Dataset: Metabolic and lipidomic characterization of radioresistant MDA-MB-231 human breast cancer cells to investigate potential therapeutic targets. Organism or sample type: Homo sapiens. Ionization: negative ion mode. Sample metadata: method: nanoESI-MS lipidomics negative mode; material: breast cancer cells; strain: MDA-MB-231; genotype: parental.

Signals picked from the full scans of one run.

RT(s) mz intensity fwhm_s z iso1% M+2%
47 640.0 3.8e3 3 - - -
47 883.6 2.9e3 3 - - -
47 844.4 2.2e3 5 1 81 -
47 745.5 2.1e3 9 - - -
48 607.0 4.3e3 9 - - -
48 1067.4 3.2e3 3 - - -
48 626.2 3.0e3 3 - - -
48 861.8 2.9e3 2 - - -
48 911.7 2.1e3 4 - - -
48 559.4 4.9e3 8 - - -
48 613.6 3.0e3 4 - - -
48 1040.2 2.7e3 3 - - -
48 507.1 2.3e3 6 - - -
48 635.4 2.2e3 2 - - -
48 750.6 2.1e3 1 - - -
48 597.2 5.2e3 2 - - -
48 567.9 5.0e3 3 - - -
48 587.6 4.3e3 4 - - -
48 833.2 3.1e3 2 - - -
48 540.3 3.1e3 5 - - -
48 575.8 2.8e3 3 - - -
48 811.4 2.7e3 6 - - -
48 1065.5 2.6e3 2 - - -
48 838.4 2.3e3 14 1 65 -
48 830.5 2.1e3 7 - - -
48 913.6 2.1e3 2 - - -
48 538.1 5.1e3 9 - - -
48 567.2 3.9e3 4 - - -
48 836.8 3.3e3 1 - - -
48 1062.5 2.7e3 6 1 72 -
48 884.7 2.4e3 1 - - -
48 523.0 2.4e3 6 - - -
48 540.4 2.4e3 1 - - -
48 634.9 2.3e3 4 - - -
48 1063.8 2.2e3 10 - - -
48 1059.9 2.2e3 3 - - -
48 1038.2 2.0e3 2 - - -
48 590.1 5.0e3 6 1 55 -
48 888.6 4.5e3 10 - - -
48 591.1 3.7e3 7 - - -
48 600.1 3.1e3 11 - - -
48 1062.4 2.8e3 10 - - -
48 624.1 2.6e3 6 - - -
48 838.3 2.1e3 3 1 71 -
48 804.6 2.7e3 4 - - -
48 533.1 2.7e3 3 - - -
48 1041.5 2.6e3 6 - - -
48 745.7 2.4e3 2 - - -
48 599.8 2.3e3 1 - - -
48 1068.9 2.2e3 12 1 93 -
48 888.8 3.4e3 2 1 84 -
48 578.7 2.7e3 2 - - -
48 634.8 2.6e3 15 - - -
48 872.7 2.1e3 3 1 85 -
48 783.1 2.0e3 3 - - -
48 749.4 2.7e3 1 - - -
48 548.9 2.4e3 21 - - -
48 774.6 2.4e3 2 - - -
48 1041.7 2.4e3 11 - - -
48 550.8 2.3e3 2 - - -
48 818.9 2.3e3 1 - - -
49 508.6 3.5e3 5 - - -
49 552.4 3.1e3 2 - - -
49 642.2 3.0e3 6 1 61 -
49 762.4 3.0e3 7 - - -
49 626.2 2.7e3 8 - - -
49 622.2 2.5e3 6 - - -
49 638.2 2.5e3 9 - - -
49 1067.0 2.3e3 2 - - -
49 641.6 2.1e3 6 - - -
49 744.7 2.1e3 5 - - -
49 611.0 5.1e3 4 - - -
49 746.5 2.8e3 7 - - -
49 845.5 2.3e3 4 - - -
49 818.4 4.3e3 4 1 81 -
49 883.6 4.0e3 1 - - -
49 776.5 3.8e3 2 1 59 -
49 784.0 3.7e3 6 - - -
49 614.2 3.5e3 1 - - -
49 810.4 2.9e3 3 - - -
49 1063.7 2.6e3 11 - - -
49 641.0 2.5e3 11 - - -
49 1061.4 2.3e3 3 - - -
49 778.5 2.2e3 5 - - -
49 821.6 2.0e3 5 - - -
49 790.5 5.3e3 6 1 46 -
49 592.1 5.1e3 7 - - -
49 609.4 4.1e3 1 - - -
49 576.1 3.5e3 8 - - -
49 550.5 3.2e3 3 - - -
49 840.4 2.2e3 1 - - -
49 1063.3 2.2e3 9 - - -
49 621.1 2.0e3 13 - - -
49 590.1 4.4e3 5 - - -
49 775.7 3.9e3 5 - - -
49 805.4 3.4e3 7 - - -
49 864.6 3.3e3 3 - - -
49 642.0 3.1e3 4 1 58 -
49 1041.0 2.8e3 9 - - -
49 619.2 2.5e3 13 - - -
49 1037.4 2.4e3 4 - - -
49 837.8 2.2e3 1 - - -
49 567.1 4.9e3 9 - - -
49 759.2 4.3e3 9 - - -
49 556.6 3.4e3 3 - - -
49 1065.4 3.1e3 10 - - -
49 631.9 3.0e3 6 - - -
49 1042.3 3.0e3 1 - - -
49 618.6 2.7e3 1 - - -
49 1042.7 2.4e3 1 - - -
49 1086.6 2.1e3 3 - - -
49 1094.1 2.0e3 1 - - -
49 789.2 4.9e3 8 1 67 -
49 819.4 3.6e3 7 - - -
49 719.6 3.3e3 4 - - -
49 774.6 3.1e3 8 - - -
49 1088.9 2.1e3 4 - - -
49 551.1 4.4e3 9 - - -
49 783.7 3.8e3 10 - - -
49 614.8 3.3e3 4 - - -
49 844.5 3.1e3 6 - - -
49 581.0 2.9e3 8 - - -
49 553.2 2.4e3 6 - - -
49 628.1 2.1e3 2 - - -
49 644.1 2.1e3 7 - - -
49 1039.7 2.0e3 3 - - -
50 614.2 4.0e3 6 - - -
50 582.1 3.9e3 2 - - -
50 750.6 3.0e3 3 - - -
50 804.5 2.7e3 3 - - -
50 631.0 2.6e3 5 - - -
50 716.6 2.4e3 6 - - -
50 1087.3 2.2e3 3 - - -
50 539.0 5.4e3 4 - - -
50 818.5 5.1e3 2 - - -
50 748.6 4.7e3 7 - - -
50 777.1 2.2e3 1 - - -
50 1036.5 2.1e3 9 - - -
50 1053.8 2.1e3 1 - - -
50 861.6 3.9e3 5 - - -
50 834.4 3.6e3 5 - - -
50 632.2 3.3e3 8 - - -
50 833.4 2.8e3 8 - - -
50 772.4 2.1e3 5 - - -
50 594.9 4.0e3 1 - - -
50 836.5 3.9e3 6 - - -
50 539.6 3.9e3 1 - - -
50 615.3 3.9e3 6 - - -
50 634.1 3.4e3 3 - - -
50 1064.0 2.2e3 3 - - -
50 832.8 2.1e3 1 - - -
50 732.5 2.0e3 4 - - -
50 600.0 3.5e3 21 - - -
50 551.5 2.7e3 1 - - -
50 598.8 2.5e3 2 - - -
50 1059.8 2.0e3 2 - - -
50 611.6 3.9e3 8 - - -
50 589.0 3.7e3 6 - - -
50 757.5 2.9e3 3 - - -
50 722.6 2.8e3 9 - - -
50 641.2 2.6e3 3 - - -
50 858.6 2.2e3 5 - - -
50 813.5 2.2e3 4 - - -
50 644.1 2.1e3 4 - - -
50 816.1 2.1e3 3 - - -
50 583.9 5.4e3 5 - - -
50 511.1 4.8e3 9 - - -
50 577.8 4.7e3 4 - - -
50 612.9 3.9e3 8 - - -
50 507.1 2.8e3 7 - - -
50 837.5 2.5e3 4 - - -
50 721.6 2.5e3 6 - - -
50 1090.3 2.1e3 10 - - -
51 567.4 3.7e3 8 - - -
51 775.5 2.6e3 8 - - -
51 842.4 2.4e3 4 - - -
51 1058.5 2.4e3 2 - - -
51 863.7 5.2e3 1 1 38 -
51 587.9 4.6e3 13 - - -
51 580.1 4.4e3 7 - - -
51 577.2 3.4e3 7 - - -
51 598.2 2.9e3 6 - - -
51 636.0 2.3e3 2 - - -
51 1086.2 2.3e3 3 - - -
51 1087.6 2.1e3 7 - - -
51 523.2 2.0e3 4 - - -
51 550.1 4.2e3 10 - - -
51 557.0 3.9e3 13 - - -
51 552.1 3.5e3 11 1 53 -
51 831.4 2.8e3 4 - - -
51 783.2 2.2e3 3 - - -
51 613.1 3.8e3 5 - - -
51 1067.5 3.3e3 5 - - -
51 618.1 3.3e3 10 - - -
51 774.5 3.1e3 4 - - -
51 1012.7 2.6e3 2 1 91 -
51 1012.6 2.6e3 10 1 92 -
51 773.6 2.4e3 8 - - -
51 648.3 2.3e3 6 - - -
51 620.0 2.1e3 9 - - -
